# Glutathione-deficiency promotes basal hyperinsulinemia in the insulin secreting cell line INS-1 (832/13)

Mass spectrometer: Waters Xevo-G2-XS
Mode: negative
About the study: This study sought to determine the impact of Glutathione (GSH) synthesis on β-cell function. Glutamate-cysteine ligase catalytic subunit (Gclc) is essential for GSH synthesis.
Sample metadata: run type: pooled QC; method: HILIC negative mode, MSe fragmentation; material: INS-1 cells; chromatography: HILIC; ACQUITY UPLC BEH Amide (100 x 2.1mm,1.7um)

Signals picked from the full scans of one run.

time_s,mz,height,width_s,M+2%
481,286.058,2.7e3,16,-
481,310.099,2.6e3,13,-
481,166.979,2.5e3,8,-
481,158.080,2.5e3,44,-
481,291.085,2.4e3,17,-
482,130.087,4.1e4,4,-
483,352.967,6.0e4,5,-
483,975.297,2.9e4,7,-
483,442.013,2.7e4,7,-
483,386.094,2.0e4,4,-
483,328.923,1.9e4,9,-
483,369.094,1.7e4,4,-
483,711.198,1.6e4,6,-
483,653.152,1.5e4,6,-
483,435.123,9.8e3,17,-
483,533.170,6.1e3,5,-
483,205.035,2.7e3,42,-
484,479.962,3.4e4,8,-
484,478.975,1.0e4,6,-
484,118.042,3.2e3,10,-
484,626.149,3.1e3,10,-
485,176.934,2.8e4,8,-
485,445.083,1.8e4,4,-
485,446.072,9.2e3,5,-
485,1125.488,7.8e3,3,-
485,480.092,6.5e3,4,-
485,472.037,5.3e3,14,-
485,138.968,4.2e3,4,-
485,571.137,2.7e3,6,-
486,535.964,7.7e3,4,-
486,549.987,4.1e3,6,-
486,323.026,3.1e3,8,-
486,642.182,2.5e3,7,-
487,398.822,3.9e4,3,-
487,1106.379,4.3e3,3,-
487,254.914,3.4e3,6,-
489,1137.356,2.9e4,4,-
489,398.115,6.6e3,7,-
489,427.079,6.0e3,35,-
490,415.094,4.0e3,39,-
490,557.165,3.5e3,14,-
490,1131.392,3.5e3,6,-
490,118.048,3.0e3,10,-
490,566.121,2.4e3,21,-
491,159.112,1.3e4,4,-
491,552.005,8.5e3,6,-
491,486.129,3.8e3,25,-
491,584.169,2.5e3,24,-
492,1158.413,4.1e3,4,-
492,314.885,2.5e3,25,-
493,217.001,1.9e4,5,-
493,244.961,2.8e3,6,-
493,293.890,2.4e3,22,-
494,218.067,2.9e3,13,-
496,996.401,2.9e3,4,-
496,476.191,2.5e3,27,-
497,477.188,9.2e3,37,-
497,236.907,5.2e3,21,-
497,276.869,2.7e3,6,-
497,241.025,2.4e3,11,-
498,162.030,4.4e3,33,-
498,401.072,3.3e3,21,-
498,296.871,3.2e3,10,-
498,181.027,2.8e3,12,-
498,207.012,2.7e3,76,-
498,217.116,2.5e3,11,-
498,390.867,2.5e3,28,-
499,252.921,6.7e3,11,-
499,401.066,3.2e3,15,-
499,372.968,3.0e3,22,-
499,321.063,2.8e3,83,-
499,203.023,2.6e3,5,-
500,248.970,9.4e3,10,-
500,252.924,6.6e3,33,-
500,372.857,6.5e3,26,-
500,235.913,4.5e3,26,-
500,346.974,3.9e3,20,-
500,178.842,3.7e3,13,-
500,545.216,3.2e3,9,-
500,118.041,3.0e3,11,-
500,323.028,3.0e3,21,-
500,1091.358,2.7e3,7,-
501,234.914,4.9e4,31,-
501,174.950,3.2e4,94,-
501,294.879,1.4e4,18,-
501,312.890,1.0e4,24,-
501,217.004,5.7e3,7,-
501,258.951,3.4e3,16,-
501,147.028,2.9e3,34,-
501,285.016,2.5e3,16,-
502,221.028,4.5e3,14,-
502,273.892,3.8e3,5,-
502,557.171,2.4e3,5,-
503,343.994,7.2e3,18,-
505,134.865,1.5e4,5,-
505,132.865,1.4e4,5,-
506,238.094,5.3e3,28,-
507,336.894,3.2e3,25,-
507,292.140,2.6e3,6,-
508,156.941,3.8e3,25,-
